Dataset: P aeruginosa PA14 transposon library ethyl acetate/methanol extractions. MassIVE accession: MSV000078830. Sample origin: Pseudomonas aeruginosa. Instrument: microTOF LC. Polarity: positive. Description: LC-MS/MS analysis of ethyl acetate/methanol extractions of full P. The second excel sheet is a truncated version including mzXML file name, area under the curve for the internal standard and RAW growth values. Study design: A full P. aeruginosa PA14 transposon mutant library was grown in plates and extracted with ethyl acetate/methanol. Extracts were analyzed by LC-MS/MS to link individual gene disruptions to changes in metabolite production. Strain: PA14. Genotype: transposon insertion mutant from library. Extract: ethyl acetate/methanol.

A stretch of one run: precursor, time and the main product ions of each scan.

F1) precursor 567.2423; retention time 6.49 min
294.0613 100
265.2505 81
266.2523 34
567.2354 31
247.2417 28
295.0658 23
181.1539 19
167.1391 18
81.0694 15
97.1004 14
137.0935 14
177.1646 14
149.1279 13
152.0409 13
195.1718 13
135.1177 13
181.0595 13
209.1841 12

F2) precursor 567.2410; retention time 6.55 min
294.0612 100
567.2488 28
295.0670 16
247.2390 14
135.1145 13
265.2546 11
109.0987 8
153.1259 7
296.0690 7
163.1458 6
286.1739 6
530.4796 6
83.0807 5
107.0817 5
199.1682 5
267.0625 5
209.1926 5
111.1186 4

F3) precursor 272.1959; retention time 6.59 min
270.1838 100
159.0691 81
184.0808 78
185.0823 52
186.0915 49
172.0800 39
189.0800 27
188.0734 22
146.0569 19
196.0765 19
173.0869 17
175.0667 15
198.0899 13
156.0756 12

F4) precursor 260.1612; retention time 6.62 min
260.1638 100
175.0609 42
147.0661 18
159.0679 16
186.0569 10
176.0628 8
188.0749 7
146.0591 6
258.1439 6
162.0493 5
212.0998 5
130.0618 5
172.0784 5
142.0556 4
200.1043 4
217.1986 4
177.0675 4
199.0867 3

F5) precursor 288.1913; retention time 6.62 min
288.1955 100
286.1785 46
175.0607 34
186.0554 25
146.0596 14
147.0695 13
202.0838 13
188.0701 12
159.0699 10
174.0548 7
189.0798 6
200.0709 5
187.0619 5
273.0534 5
176.0609 4
133.0486 4
107.9696 3
260.1591 3

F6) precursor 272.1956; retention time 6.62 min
272.1983 100
270.1854 41
159.0647 35
184.0749 33
172.0681 18
186.0839 15
160.0697 14
188.0714 13
175.0630 10
185.0781 9
130.0658 5
256.1344 4
200.0682 4
104.0452 4
187.0605 3
246.2247 3

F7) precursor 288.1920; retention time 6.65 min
288.1963 100
175.0611 61
286.1796 53
186.0554 29
188.0680 23
202.0857 14
176.0652 10
189.0765 10
159.0660 9
146.0574 6
147.0647 6
240.1418 5
270.1649 4
77.0347 4
199.0959 4
162.0565 3
216.1012 3
200.0697 3

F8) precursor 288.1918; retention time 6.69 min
288.1952 100
175.0656 68
286.1810 49
186.0576 36
159.0672 16
188.0739 13
176.0685 8
187.0592 8
147.0679 7
202.0899 7
142.0637 6
146.0566 6
158.0651 5
184.0777 4
144.0841 4
198.1083 4
201.0678 4
230.1921 4

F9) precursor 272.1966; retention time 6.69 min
272.2006 100
270.1839 36
159.0700 33
172.0754 15
184.0783 15
202.0755 5
186.0627 5
174.0867 5
235.1311 4
189.0716 4
147.0681 4
168.0840 4
175.0601 4
185.0759 4
187.8815 4
162.0731 3

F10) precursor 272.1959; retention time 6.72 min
272.1988 100
270.1851 52
159.0659 44
184.0740 44
172.0721 32
186.0888 15
175.0603 14
185.0818 12
160.0692 11
196.1126 8
162.0649 7
187.0872 7
183.0637 7
173.0788 6
225.0854 6
198.0902 6
255.1974 6
176.0698 5

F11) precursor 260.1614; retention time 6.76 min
260.1640 100
175.0622 66
146.0637 14
186.0533 12
159.0685 12
176.0618 12
147.0681 10
188.0714 9
189.0746 9
162.0552 7
258.1526 5
133.0522 4
119.0705 4
130.0692 4
243.0652 4
174.0531 3
198.0994 3
160.0714 3

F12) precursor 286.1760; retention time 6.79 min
175.0628 100
186.0541 54
188.0695 27
159.0699 21
176.0644 16
147.0683 14
174.0637 10
130.0677 9
98.9918 8
146.0600 8
200.0639 6
199.0968 6
236.1295 6
142.0716 6
187.0587 6
163.0567 5
226.0895 5
162.0571 5

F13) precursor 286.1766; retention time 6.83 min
286.1798 100
175.0610 58
186.0536 48
188.0693 19
146.0607 13
159.0659 10
187.0571 10
174.0531 8
172.0674 8
198.0873 6
200.0749 5
176.0626 5
158.0616 5
118.0572 4
183.0623 4
130.0590 4
147.0645 4
185.0678 4

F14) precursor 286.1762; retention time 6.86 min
186.0550 100
175.0619 44
188.0700 39
187.0554 21
159.0654 16
174.0610 16
147.0692 13
202.0841 12
162.0484 10
200.0763 10
215.0904 10
158.0648 9
146.0643 8
160.0711 8
266.8435 8
103.0595 7
130.0660 7
198.0810 7

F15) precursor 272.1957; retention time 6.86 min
272.1986 100
270.1840 74
159.0656 68
185.0809 43
184.0772 43
172.0753 34
186.0820 21
160.0699 16
175.0620 9
188.0734 8
210.1089 8
130.0660 6
200.0775 6
168.0837 6
171.0718 5
187.0651 5

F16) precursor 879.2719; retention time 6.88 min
471.1038 100
473.1013 42
172.1135 21
472.1047 18
116.0511 7
474.1049 6
286.0345 4
173.1134 3

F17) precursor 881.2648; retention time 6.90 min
471.1040 100
473.1009 66
472.1060 26
172.1124 22
474.1010 10
116.0537 8
475.0934 6
286.0329 4
288.0360 3

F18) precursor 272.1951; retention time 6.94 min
159.0672 100
172.0758 64
175.0619 60
184.0749 55
270.1933 42
185.0820 37
186.0826 20
168.0802 17
160.0712 16
188.0734 16
254.1595 12
147.0601 11
258.1586 11
120.0460 11
146.0492 9
174.0527 8
158.0568 8
199.0600 8

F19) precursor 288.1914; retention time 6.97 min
288.1948 100
286.1821 52
175.0598 42
186.0551 28
176.0682 19
188.0701 12
146.0612 8
159.0680 6
174.0510 6
200.0721 5
187.0556 4
172.0738 4
202.0841 3
214.0859 3
192.0630 3
147.0686 2
160.0666 2
185.0871 2

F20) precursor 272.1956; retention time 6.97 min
270.1852 100
159.0645 82
172.0716 51
175.0612 43
184.0743 40
185.0810 39
173.0817 22
147.0678 19
160.0700 18
145.0496 17
129.0720 16
188.0647 13
111.9061 13
146.0570 12
158.0648 12
176.0514 10
120.0460 10
186.0895 10

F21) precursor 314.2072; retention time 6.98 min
175.0628 100
188.0647 63
176.0696 47
260.0675 28
312.3591 28
147.0705 27
159.0626 26
160.0693 23
312.1879 22
174.0611 18
198.0990 17
186.0591 17
296.3066 17
228.1268 15
117.0686 14
244.1292 14
200.0686 13
217.0300 13

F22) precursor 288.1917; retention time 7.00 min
286.1790 100
186.0525 80
175.0629 75
188.0688 18
147.0674 14
200.0696 14
187.0519 12
189.0719 12
146.0595 12
202.0883 9
176.0645 8
159.0732 7
201.0774 5
198.0898 5
162.0583 5
158.0671 4
184.0692 4
133.0462 4

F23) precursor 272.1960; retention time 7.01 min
272.1991 100
159.0691 56
184.0741 44
270.1891 33
172.0772 25
185.0786 11
186.0888 11
168.0777 9
130.0658 7
175.0619 7
199.0991 5
160.0728 5
187.0793 5
174.0788 4
200.0683 4
144.0302 4
146.0568 4
155.0738 4

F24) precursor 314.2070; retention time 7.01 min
314.2106 100
175.0612 41
188.0718 33
160.0744 24
260.0593 21
186.0607 12
296.3332 12
102.0846 11
228.0687 11
174.0525 10
159.0719 10
187.0606 10
212.1092 10
156.1153 9
176.0532 9
146.0568 7
214.1004 7
296.2015 7

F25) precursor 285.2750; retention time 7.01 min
186.0550 100
175.0616 45
188.0697 14
174.0518 12
146.0598 11
200.0698 11
176.0707 6
184.0766 5
172.0736 5
135.1597 5
228.1746 4
230.0850 4
202.0881 4
159.0726 4
211.1078 4
119.8364 4
130.0658 4
199.1048 4

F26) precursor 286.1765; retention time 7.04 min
175.0625 100
186.0562 62
187.0601 29
146.0583 29
176.0679 22
188.0670 20
159.0669 14
172.0746 12
200.0751 11
174.0529 11
202.0800 10
189.0777 8
198.0880 8
147.0655 7
130.0637 7
160.0782 6
201.0854 6
283.3239 6

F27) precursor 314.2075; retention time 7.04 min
175.0647 100
188.0731 96
176.0687 68
159.0651 63
312.2013 59
187.0612 49
189.0804 46
146.0596 42
180.0834 37
145.0805 36
186.0461 35
296.1914 33
55.0554 29
174.0362 29
202.0845 29
224.0989 29
312.3719 29
215.0815 28

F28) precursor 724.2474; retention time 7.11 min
683.2300 100
685.2259 51
684.2372 49
667.1971 14
433.1138 10
226.9444 10
686.2238 9
721.3439 9
722.3604 9
669.1906 9
333.0304 9
359.0601 8
668.1959 8
627.1768 8
399.0771 7
415.1024 6
381.0540 5
335.0285 5

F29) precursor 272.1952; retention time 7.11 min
270.1838 100
159.0706 91
184.0768 68
185.0794 40
186.0873 30
160.0696 29
188.0764 28
172.0733 25
175.0647 23
168.0756 17
146.0571 15
201.0708 15
170.0565 12
173.0844 12
158.0971 11
270.2735 10

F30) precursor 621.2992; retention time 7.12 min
509.1806 100
453.1169 100
223.0508 81
279.1192 69
286.1768 40
335.1785 40
397.0558 39
271.2053 39
280.1210 32
565.2535 27
241.0506 24
510.1795 23
215.1438 19
213.1626 17
319.7445 15
272.2114 15
375.8052 14
211.0470 13
